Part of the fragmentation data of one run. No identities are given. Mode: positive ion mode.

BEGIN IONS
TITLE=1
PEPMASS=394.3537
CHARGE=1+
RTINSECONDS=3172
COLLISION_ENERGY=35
195.1694 4
376.9480 100
END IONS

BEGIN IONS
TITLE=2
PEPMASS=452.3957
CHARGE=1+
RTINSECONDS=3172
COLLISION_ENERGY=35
133.1326 3
239.2426 100
421.0623 48
END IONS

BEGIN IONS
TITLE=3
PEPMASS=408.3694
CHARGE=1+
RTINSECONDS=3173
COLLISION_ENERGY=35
133.1510 3
177.1165 2
195.1030 100
376.9236 84
END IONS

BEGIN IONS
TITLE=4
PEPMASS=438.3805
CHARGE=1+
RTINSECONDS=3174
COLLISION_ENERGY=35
239.1214 19
421.0208 100
422.1358 7
END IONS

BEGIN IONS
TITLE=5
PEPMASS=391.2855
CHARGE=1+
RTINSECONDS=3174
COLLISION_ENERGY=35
149.1332 100
166.9646 21
278.9093 38
END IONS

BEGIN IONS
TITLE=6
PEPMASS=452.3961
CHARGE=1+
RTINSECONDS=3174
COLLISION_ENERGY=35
133.1694 3
239.1355 100
421.0147 56
END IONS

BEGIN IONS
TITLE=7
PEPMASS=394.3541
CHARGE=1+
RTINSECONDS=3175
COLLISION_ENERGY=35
195.1854 4
376.9797 100
END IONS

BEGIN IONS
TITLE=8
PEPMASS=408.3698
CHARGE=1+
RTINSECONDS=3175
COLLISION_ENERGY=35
133.0567 2
195.2152 100
377.1911 68
END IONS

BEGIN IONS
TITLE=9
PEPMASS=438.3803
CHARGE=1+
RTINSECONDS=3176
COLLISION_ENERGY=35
239.2543 21
420.4857 15
421.1109 100
422.1437 3
END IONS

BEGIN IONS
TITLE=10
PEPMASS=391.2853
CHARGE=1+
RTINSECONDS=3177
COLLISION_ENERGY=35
149.0186 100
167.0145 23
278.3178 4
279.0763 32
END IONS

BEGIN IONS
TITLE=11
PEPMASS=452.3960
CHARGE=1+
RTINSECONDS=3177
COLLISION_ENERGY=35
133.1517 4
239.1361 100
421.0135 52
END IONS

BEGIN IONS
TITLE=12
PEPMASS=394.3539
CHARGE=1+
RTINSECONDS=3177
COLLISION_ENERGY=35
195.0451 3
376.9923 100
END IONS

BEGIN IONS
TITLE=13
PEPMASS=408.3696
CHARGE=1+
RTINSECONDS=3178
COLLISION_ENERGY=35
133.1610 2
195.0753 95
376.9613 100
END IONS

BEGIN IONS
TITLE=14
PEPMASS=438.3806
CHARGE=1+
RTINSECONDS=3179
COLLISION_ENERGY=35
239.1614 17
421.0464 100
422.1322 6
END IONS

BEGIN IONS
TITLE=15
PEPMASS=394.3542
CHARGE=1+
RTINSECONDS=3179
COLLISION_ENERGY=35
195.1796 3
376.9578 100
END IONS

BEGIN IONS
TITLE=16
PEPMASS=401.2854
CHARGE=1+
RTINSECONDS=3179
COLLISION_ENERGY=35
145.0881 37
157.1173 14
171.1310 15
187.1929 100
197.1941 22
199.2102 14
209.2617 19
215.0349 16
221.1276 25
223.2692 14
261.2300 12
265.1218 30
277.1921 13
278.1978 28
279.2169 16
307.3046 14
343.3426 22
383.3849 23
END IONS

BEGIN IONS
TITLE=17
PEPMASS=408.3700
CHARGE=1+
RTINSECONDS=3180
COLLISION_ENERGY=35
133.1449 3
195.1107 100
376.9877 97
END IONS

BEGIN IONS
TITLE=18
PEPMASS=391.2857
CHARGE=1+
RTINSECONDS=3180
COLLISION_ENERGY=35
149.0312 100
166.9589 19
260.1776 9
260.8077 7
278.9815 44
331.3307 3
373.3587 4
END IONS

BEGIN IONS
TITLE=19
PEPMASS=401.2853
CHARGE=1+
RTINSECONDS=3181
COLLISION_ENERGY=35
145.1062 35
171.1120 14
173.1493 24
183.1365 13
187.1189 100
199.1696 15
215.1802 20
221.2026 22
223.2095 12
261.2283 10
265.2336 20
277.3403 12
278.2438 22
279.1978 11
307.2753 13
343.2130 19
383.3346 18
399.3374 25
END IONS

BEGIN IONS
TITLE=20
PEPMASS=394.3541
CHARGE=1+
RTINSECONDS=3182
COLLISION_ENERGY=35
195.1534 3
377.0056 100
END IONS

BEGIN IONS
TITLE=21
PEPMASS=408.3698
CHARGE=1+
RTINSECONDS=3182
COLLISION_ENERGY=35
133.0398 3
195.1143 93
377.0367 100
END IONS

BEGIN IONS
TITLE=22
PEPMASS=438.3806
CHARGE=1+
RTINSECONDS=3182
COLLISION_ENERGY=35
239.1782 19
420.4634 15
421.1151 100
END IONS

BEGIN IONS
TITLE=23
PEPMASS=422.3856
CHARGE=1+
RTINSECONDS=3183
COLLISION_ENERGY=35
133.1367 3
195.1236 100
239.1761 17
240.1794 8
377.0064 83
END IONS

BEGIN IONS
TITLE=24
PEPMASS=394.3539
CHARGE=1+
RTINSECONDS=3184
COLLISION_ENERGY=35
195.1663 2
377.0093 100
END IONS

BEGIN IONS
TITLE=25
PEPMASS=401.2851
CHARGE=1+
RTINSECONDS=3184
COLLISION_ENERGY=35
133.0648 14
145.1036 34
171.1712 16
173.2093 25
187.1655 100
197.1745 25
199.2473 14
201.1046 12
209.2161 23
215.1299 17
221.1429 21
265.1992 27
277.3141 17
278.1768 23
279.2276 15
307.2924 14
343.3589 25
383.3085 22
END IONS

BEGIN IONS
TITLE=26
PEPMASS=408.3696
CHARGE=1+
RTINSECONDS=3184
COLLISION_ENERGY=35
133.1233 3
195.1325 95
377.0467 100
END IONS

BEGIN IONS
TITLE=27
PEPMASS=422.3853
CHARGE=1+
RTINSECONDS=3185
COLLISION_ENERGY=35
133.1014 3
177.1372 2
195.0782 100
239.1530 9
240.1909 6
377.1736 79
END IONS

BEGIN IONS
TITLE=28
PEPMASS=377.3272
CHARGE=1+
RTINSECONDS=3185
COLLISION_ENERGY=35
133.0768 3
195.0981 100
END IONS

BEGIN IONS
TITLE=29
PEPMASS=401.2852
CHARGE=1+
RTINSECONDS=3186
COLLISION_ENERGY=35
145.0577 39
171.2095 16
173.1521 21
183.2340 16
187.1414 100
197.0847 25
209.2659 22
215.1404 19
221.1333 21
265.1551 22
277.2023 11
278.2426 26
279.2545 18
307.2244 12
331.2085 11
343.2338 20
383.3382 19
399.3261 24
END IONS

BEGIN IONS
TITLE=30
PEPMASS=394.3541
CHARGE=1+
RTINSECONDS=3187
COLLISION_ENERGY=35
377.0083 100
END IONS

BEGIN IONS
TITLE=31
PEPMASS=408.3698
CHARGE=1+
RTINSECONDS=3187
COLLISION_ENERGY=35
133.1084 2
195.0921 85
377.0112 100
END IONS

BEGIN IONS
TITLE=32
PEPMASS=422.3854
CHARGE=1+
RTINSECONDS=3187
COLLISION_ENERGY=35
133.1765 3
195.1042 100
239.1207 5
240.1826 5
377.0806 89
END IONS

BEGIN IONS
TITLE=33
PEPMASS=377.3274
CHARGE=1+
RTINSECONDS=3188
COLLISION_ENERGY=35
133.0715 3
195.1250 100
END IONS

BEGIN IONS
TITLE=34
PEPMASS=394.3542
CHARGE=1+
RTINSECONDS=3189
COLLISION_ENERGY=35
195.0954 2
376.3903 10
377.1015 100
END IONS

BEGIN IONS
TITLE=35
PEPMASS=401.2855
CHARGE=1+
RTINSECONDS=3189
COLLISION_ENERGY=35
145.1353 41
171.1440 13
173.1550 25
183.1739 12
187.2287 100
197.2199 29
199.1799 15
209.2319 23
215.2095 17
221.1900 23
223.2825 16
265.2093 28
277.1934 15
278.2841 24
279.2251 12
307.3177 14
343.3616 26
383.4677 17
END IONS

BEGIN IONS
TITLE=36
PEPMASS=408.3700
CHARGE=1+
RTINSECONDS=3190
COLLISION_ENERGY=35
133.1638 3
177.1847 2
195.0702 95
377.1342 100
END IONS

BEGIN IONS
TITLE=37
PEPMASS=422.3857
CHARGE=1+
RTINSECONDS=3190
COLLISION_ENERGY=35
133.1631 3
195.0924 99
239.1869 6
240.1926 4
376.9646 100
END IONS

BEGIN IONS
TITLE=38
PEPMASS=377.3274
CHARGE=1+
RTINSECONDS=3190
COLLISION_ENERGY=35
133.0925 4
177.0990 2
195.0646 100
END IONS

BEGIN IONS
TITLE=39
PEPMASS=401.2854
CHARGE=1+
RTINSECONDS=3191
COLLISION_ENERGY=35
145.0874 44
157.1354 16
171.2021 19
185.1272 14
187.1278 100
197.0653 21
199.2373 15
209.1786 24
215.0786 13
221.1608 20
223.2744 17
277.2424 13
278.2280 20
279.2433 16
281.2025 11
307.1744 12
383.2012 26
399.4294 12
END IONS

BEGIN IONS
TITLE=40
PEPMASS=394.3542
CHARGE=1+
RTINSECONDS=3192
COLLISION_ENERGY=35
376.4941 19
377.1352 100
END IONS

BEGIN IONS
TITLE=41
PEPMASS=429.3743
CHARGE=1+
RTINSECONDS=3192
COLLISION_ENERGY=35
137.1591 5
149.1051 5
163.1507 18
165.0844 100
175.1470 6
177.1459 4
187.1757 3
189.1774 3
191.1865 9
201.1560 5
205.1693 21
275.2637 3
303.1080 3
317.2965 3
341.1037 6
387.4006 3
401.4449 16
411.3445 17
END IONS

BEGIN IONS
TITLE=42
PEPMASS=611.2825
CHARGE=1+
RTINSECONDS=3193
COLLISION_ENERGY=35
550.4350 12
551.3570 100
552.3366 24
579.1764 7
582.3596 2
583.3421 3
END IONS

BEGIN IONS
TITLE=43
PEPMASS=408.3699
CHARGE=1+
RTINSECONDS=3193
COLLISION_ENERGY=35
133.1132 4
195.1374 100
223.0502 2
377.1647 89
390.3087 3
391.0563 2
END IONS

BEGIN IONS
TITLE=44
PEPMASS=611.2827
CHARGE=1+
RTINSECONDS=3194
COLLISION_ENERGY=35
465.3367 2
477.3209 2
549.2540 12
550.5616 29
551.3564 100
552.3696 36
553.3889 6
579.3283 7
580.3139 3
581.2861 7
582.3161 3
583.3207 3
END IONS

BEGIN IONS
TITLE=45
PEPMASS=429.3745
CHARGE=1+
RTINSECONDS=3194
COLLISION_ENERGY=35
137.1089 4
149.1512 5
163.1716 17
165.1033 100
175.1626 8
177.1724 4
189.2098 4
191.1208 8
201.1652 5
203.2392 3
205.1436 21
233.1239 4
261.2331 3
303.2505 4
317.3238 3
341.1224 4
401.4137 15
411.3406 16
END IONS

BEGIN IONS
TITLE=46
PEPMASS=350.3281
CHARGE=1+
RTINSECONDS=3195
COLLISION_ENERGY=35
151.1084 12
332.0939 12
332.9055 100
END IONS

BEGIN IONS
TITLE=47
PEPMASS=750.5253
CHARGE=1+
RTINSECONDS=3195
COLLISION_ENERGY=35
306.1571 2
506.5061 2
562.5423 2
569.3414 3
587.5599 7
607.3309 33
649.3162 5
650.1558 2
663.2303 100
665.3946 3
666.5394 3
687.3094 5
690.9863 7
701.5464 3
704.5137 3
719.3373 4
731.6928 8
732.4395 7
END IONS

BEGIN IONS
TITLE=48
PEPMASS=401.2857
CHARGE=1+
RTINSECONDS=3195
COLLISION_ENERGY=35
119.1261 10
145.1759 38
171.1923 14
187.1873 100
197.1994 16
199.1145 14
201.1903 13
207.2036 11
209.2662 22
215.2597 18
221.2457 27
223.2431 11
265.2255 22
277.3123 16
278.3416 32
307.2932 11
343.3679 20
383.3874 33
END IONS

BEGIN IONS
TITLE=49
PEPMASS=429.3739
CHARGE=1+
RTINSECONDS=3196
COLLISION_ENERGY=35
137.1267 3
149.1331 4
163.1117 18
165.0634 100
166.0894 9
177.1098 5
189.1221 4
191.1786 6
201.1923 5
205.0985 23
215.1727 3
219.1527 7
233.1960 3
303.3425 3
401.3553 12
402.3947 4
411.3268 15
412.3250 4
END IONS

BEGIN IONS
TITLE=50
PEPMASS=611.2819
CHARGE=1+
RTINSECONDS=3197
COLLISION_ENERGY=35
550.4257 5
551.3262 100
552.3630 26
579.2628 6
583.3071 3
END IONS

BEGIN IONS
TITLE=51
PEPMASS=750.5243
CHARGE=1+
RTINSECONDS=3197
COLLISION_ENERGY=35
396.9424 3
447.3322 2
453.4518 2
513.4205 3
587.6165 5
593.3465 2
607.0334 18
607.7189 3
618.5690 4
623.9225 2
649.4037 7
663.2897 100
664.3377 7
665.3057 10
704.4737 2
715.5146 3
732.2115 10
732.8160 4
END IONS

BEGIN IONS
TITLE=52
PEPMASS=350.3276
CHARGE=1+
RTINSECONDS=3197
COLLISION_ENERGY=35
151.0898 21
315.1536 2
333.0620 100
END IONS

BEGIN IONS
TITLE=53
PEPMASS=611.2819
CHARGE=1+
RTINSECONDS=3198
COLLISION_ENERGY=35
551.3266 43
552.3428 100
553.3597 13
579.5098 3
580.3375 5
584.3630 2
END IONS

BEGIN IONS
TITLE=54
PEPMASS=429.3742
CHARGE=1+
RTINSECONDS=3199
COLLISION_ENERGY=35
137.1660 4
149.1285 6
163.1491 19
165.0503 100
166.1878 10
175.1958 7
177.2246 3
189.2391 4
191.0872 7
201.1870 5
205.0748 18
215.2195 4
219.1044 7
233.2489 4
401.3312 14
402.4447 4
411.4113 13
412.2874 4
END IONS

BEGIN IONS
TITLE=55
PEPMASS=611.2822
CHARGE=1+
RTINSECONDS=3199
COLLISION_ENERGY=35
550.5800 17
551.3060 100
552.3005 25
579.2982 5
583.3757 3
END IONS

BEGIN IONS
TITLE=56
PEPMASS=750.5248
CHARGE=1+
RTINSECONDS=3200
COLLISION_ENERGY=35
374.9641 3
448.5066 3
561.4179 5
607.3295 15
631.1544 6
649.3613 6
659.8801 3
662.6198 21
663.3205 100
664.3914 9
665.2790 6
683.5075 3
690.5783 3
691.4268 5
704.5814 4
713.7451 3
731.5909 20
732.5795 10
END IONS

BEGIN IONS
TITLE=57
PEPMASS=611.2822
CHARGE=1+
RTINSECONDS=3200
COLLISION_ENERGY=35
551.3477 60
552.3304 100
553.3530 12
579.4687 3
580.3458 5
584.2987 2
END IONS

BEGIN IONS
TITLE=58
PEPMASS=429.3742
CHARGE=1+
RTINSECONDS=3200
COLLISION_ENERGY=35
149.0941 6
163.1744 16
165.1386 100
166.1036 44
175.0984 8
176.1918 5
177.0775 5
191.0874 5
192.2104 5
204.2487 5
205.1436 14
206.1396 11
219.2624 6
220.2299 5
233.1495 4
402.4635 13
411.6658 4
412.3312 19
END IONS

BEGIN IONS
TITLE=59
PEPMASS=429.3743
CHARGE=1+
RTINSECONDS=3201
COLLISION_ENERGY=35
149.1788 6
165.0408 100
166.2107 8
175.1256 5
179.1196 3
187.2077 3
189.2384 3
201.1136 4
205.1156 19
215.1748 3
219.1572 7
233.1284 3
247.2057 3
303.3393 3
401.3671 12
402.4199 4
411.2646 13
412.4048 5
END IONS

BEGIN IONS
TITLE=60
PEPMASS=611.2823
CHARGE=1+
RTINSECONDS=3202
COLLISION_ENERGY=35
477.2719 2
550.4930 14
551.3221 100
552.3681 27
579.2123 6
583.3032 2
END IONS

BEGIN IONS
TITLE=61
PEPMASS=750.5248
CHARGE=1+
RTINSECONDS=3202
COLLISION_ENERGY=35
250.9430 3
313.2960 4
425.3739 4
507.6766 4
607.2984 19
649.1713 9
651.4138 4
662.6817 14
663.3434 100
664.2058 5
665.4564 4
669.2224 5
701.3300 3
715.4474 3
718.1324 4
719.5568 3
731.4201 16
732.6096 4
END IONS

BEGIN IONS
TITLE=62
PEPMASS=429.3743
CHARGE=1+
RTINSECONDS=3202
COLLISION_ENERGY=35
137.0933 3
163.0960 18
164.2139 15
165.1434 100
166.0931 43
175.1834 5
176.1939 5
177.1323 6
190.1544 4
191.1057 6
205.1708 15
206.1206 12
219.1285 8
220.1368 8
233.2860 3
402.4108 18
411.8285 3
412.4598 23
END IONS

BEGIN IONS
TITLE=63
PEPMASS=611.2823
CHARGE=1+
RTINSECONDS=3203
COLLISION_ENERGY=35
551.4998 45
552.3765 100
553.2932 15
579.2202 2
580.3024 7
584.3497 2
END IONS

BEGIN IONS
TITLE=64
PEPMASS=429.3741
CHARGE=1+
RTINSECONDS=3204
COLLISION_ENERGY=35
137.1323 4
163.1887 21
165.0996 100
166.1966 8
175.1656 7
177.1548 6
187.1840 3
191.2346 8
201.1756 7
205.1179 18
215.1525 4
219.1258 9
233.1676 3
303.2090 3
401.3131 14
402.4489 4
411.2763 13
412.3339 4
END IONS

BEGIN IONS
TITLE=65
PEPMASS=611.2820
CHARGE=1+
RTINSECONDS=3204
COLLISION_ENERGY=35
477.2503 2
550.4140 5
551.3504 100
552.3297 29
579.2685 6
580.2949 2
583.2758 2
END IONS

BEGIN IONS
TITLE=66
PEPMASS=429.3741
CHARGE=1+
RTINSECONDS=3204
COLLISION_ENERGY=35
137.1743 5
149.0398 5
163.0957 18
165.0850 100
166.0761 48
175.1889 7
191.1130 10
192.2053 4
201.2422 7
205.1365 18
206.1664 15
219.0710 7
220.2513 6
234.2890 4
318.2259 3
342.0781 4
402.3784 25
412.2596 29
END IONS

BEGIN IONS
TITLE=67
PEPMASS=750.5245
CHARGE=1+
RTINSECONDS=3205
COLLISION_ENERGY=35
551.6613 2
607.2969 14
627.2119 4
644.6772 3
649.4560 4
663.3466 100
664.4882 5
665.2186 2
666.6393 3
667.4124 2
683.5830 3
687.4833 3
700.5076 3
701.5120 2
704.6256 3
731.5212 6
732.6296 7
END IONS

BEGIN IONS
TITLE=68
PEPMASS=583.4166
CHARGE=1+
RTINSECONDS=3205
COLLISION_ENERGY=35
221.2348 12
259.2131 3
261.2501 3
287.1973 5
317.2441 2
364.2414 5
375.3349 4
377.1502 4
390.3538 3
425.2822 4
427.3868 3
429.3533 3
477.3860 4
491.3361 100
527.3552 3
547.3425 4
564.7575 4
565.3751 33
END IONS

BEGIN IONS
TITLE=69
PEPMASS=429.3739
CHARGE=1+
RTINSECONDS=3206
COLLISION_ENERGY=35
137.0754 4
149.1281 5
163.2122 18
165.0634 100
166.1151 8
175.2218 5
177.1417 5
191.1440 7
201.1334 5
205.1480 19
215.1571 3
219.1844 8
233.1987 5
289.2166 3
401.3261 11
402.4430 3
411.3520 14
412.4332 3
END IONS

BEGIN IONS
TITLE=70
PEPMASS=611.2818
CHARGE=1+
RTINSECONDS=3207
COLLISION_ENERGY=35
551.2746 100
552.3062 24
579.1906 5
583.3108 2
END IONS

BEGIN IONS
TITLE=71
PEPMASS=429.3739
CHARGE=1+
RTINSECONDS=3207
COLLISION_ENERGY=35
137.1663 5
149.1063 6
163.1187 20
165.1011 100
166.2157 54
175.2024 7
176.1749 6
177.2064 6
190.1965 5
191.1098 7
192.2106 5
205.1419 23
206.1501 13
219.2404 9
220.2004 6
401.4438 5
402.3596 24
412.4155 27
END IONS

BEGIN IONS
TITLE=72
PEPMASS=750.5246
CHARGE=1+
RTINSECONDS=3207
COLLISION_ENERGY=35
460.1281 6
557.4005 3
607.2262 22
609.5568 3
613.5958 6
617.6204 3
631.1848 3
648.5828 3
663.2776 100
665.4906 7
687.0082 4
689.8707 3
700.7434 2
714.5555 3
715.4938 5
719.0250 3
731.6450 11
732.7433 8
END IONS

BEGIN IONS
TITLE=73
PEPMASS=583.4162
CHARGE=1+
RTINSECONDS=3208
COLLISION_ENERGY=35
206.9799 2
209.1752 2
221.1367 10
247.1480 2
260.9755 2
287.2464 3
359.2541 2
364.2156 4
375.2732 2
377.2356 3
425.3254 5
427.2013 2
443.2516 2
445.4678 2
477.3105 3
491.3591 100
547.4575 3
565.3063 35
END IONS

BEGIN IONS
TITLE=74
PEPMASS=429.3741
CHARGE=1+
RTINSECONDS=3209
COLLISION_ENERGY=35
149.0782 5
163.1967 17
165.0561 100
166.1171 8
175.2130 7
177.1353 6
187.1839 3
189.1893 4
191.1255 7
201.0867 5
205.0934 21
215.1466 3
219.2583 8
233.0667 5
401.3401 13
402.3479 4
411.3752 14
412.5015 4
END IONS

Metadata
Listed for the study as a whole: Physcomitrium patens, blank sample
Acquired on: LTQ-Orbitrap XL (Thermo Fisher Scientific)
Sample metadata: treatment: 18O treatment; tissue: gametophore; strain: Gransden; organism: Physcomitrium patens
Dataset: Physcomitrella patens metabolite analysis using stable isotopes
